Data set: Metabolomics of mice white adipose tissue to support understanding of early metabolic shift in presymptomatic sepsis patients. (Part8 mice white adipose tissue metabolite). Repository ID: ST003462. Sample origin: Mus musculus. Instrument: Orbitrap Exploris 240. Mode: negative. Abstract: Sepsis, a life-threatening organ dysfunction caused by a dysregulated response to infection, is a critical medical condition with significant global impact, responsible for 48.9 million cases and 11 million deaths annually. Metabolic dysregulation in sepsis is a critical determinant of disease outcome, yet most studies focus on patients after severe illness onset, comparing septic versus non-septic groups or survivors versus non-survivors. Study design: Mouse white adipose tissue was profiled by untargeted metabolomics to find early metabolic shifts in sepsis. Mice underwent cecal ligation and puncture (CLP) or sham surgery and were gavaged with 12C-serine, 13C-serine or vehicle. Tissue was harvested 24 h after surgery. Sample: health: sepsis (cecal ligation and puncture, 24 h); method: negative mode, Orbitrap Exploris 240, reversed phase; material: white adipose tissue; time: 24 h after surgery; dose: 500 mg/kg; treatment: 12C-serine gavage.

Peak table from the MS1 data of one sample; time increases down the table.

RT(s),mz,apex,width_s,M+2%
880,290.890,2.8e4,5,-
881,102.934,7.2e4,3,-
881,624.707,4.0e4,7,-
881,327.906,3.4e4,25,-
881,191.946,3.2e4,6,-
881,535.807,3.0e4,10,-
881,553.876,2.9e4,10,-
881,147.935,2.9e4,12,-
881,178.961,2.7e4,7,-
881,690.749,3.9e4,26,-
881,793.692,3.5e4,4,-
881,678.797,3.3e4,7,-
881,483.791,3.0e4,7,-
881,482.811,2.9e4,19,-
881,117.000,2.8e4,11,-
882,672.779,3.4e4,3,-
882,532.810,2.6e4,15,-
882,624.755,4.8e4,126,-
883,324.908,4.0e4,9,-
883,172.830,3.2e4,6,-
883,86.947,2.8e4,5,-
884,669.749,4.0e4,24,-
884,305.870,4.0e4,28,-
884,157.863,3.4e4,16,-
884,199.894,2.9e4,7,-
884,679.705,2.7e4,9,-
884,251.915,3.7e4,10,-
884,201.866,3.0e4,11,-
884,193.997,2.7e4,8,-
885,89.941,3.7e4,3,-
885,320.834,2.9e4,9,-
885,451.808,2.6e4,3,-
886,147.947,4.8e4,43,-
886,259.872,4.1e4,5,-
886,525.772,3.4e4,16,-
886,778.710,3.4e4,11,-
886,284.878,3.2e4,5,-
886,260.902,3.0e4,18,-
886,538.826,2.9e4,4,-
886,178.949,2.8e4,7,-
886,292.883,3.3e4,3,-
886,418.846,3.2e4,11,-
886,433.872,3.2e4,6,-
886,171.947,3.1e4,8,-
886,744.784,3.0e4,5,-
887,101.981,4.0e4,64,-
887,517.779,3.8e4,24,-
888,102.934,8.9e4,7,-
888,321.872,2.8e4,11,-
888,355.850,2.6e4,6,-
888,417.849,3.9e4,11,-
888,264.889,3.2e4,7,-
889,748.723,3.8e4,7,-
889,437.814,3.4e4,8,-
889,100.953,3.2e4,8,-
889,488.808,2.9e4,7,-
889,234.932,2.6e4,7,-
890,319.890,2.7e4,7,-
890,214.880,3.8e4,7,-
890,218.868,3.8e4,11,-
890,522.776,3.5e4,10,-
890,325.907,3.3e4,14,-
890,493.819,2.6e4,7,-
891,592.763,3.8e4,4,-
891,189.940,3.6e4,13,-
891,204.974,2.9e4,9,-
891,191.843,2.6e4,4,-
892,330.827,3.3e4,5,-
892,516.822,3.0e4,5,-
892,155.897,3.2e4,6,-
892,616.767,3.2e4,5,-
892,173.876,2.7e4,8,-
894,304.915,4.7e4,6,-
894,624.707,3.0e4,5,-
895,225.799,3.6e4,7,-
895,494.815,3.1e4,6,-
896,171.947,4.3e4,7,-
896,744.047,3.0e4,3,-
896,594.838,2.6e4,5,-
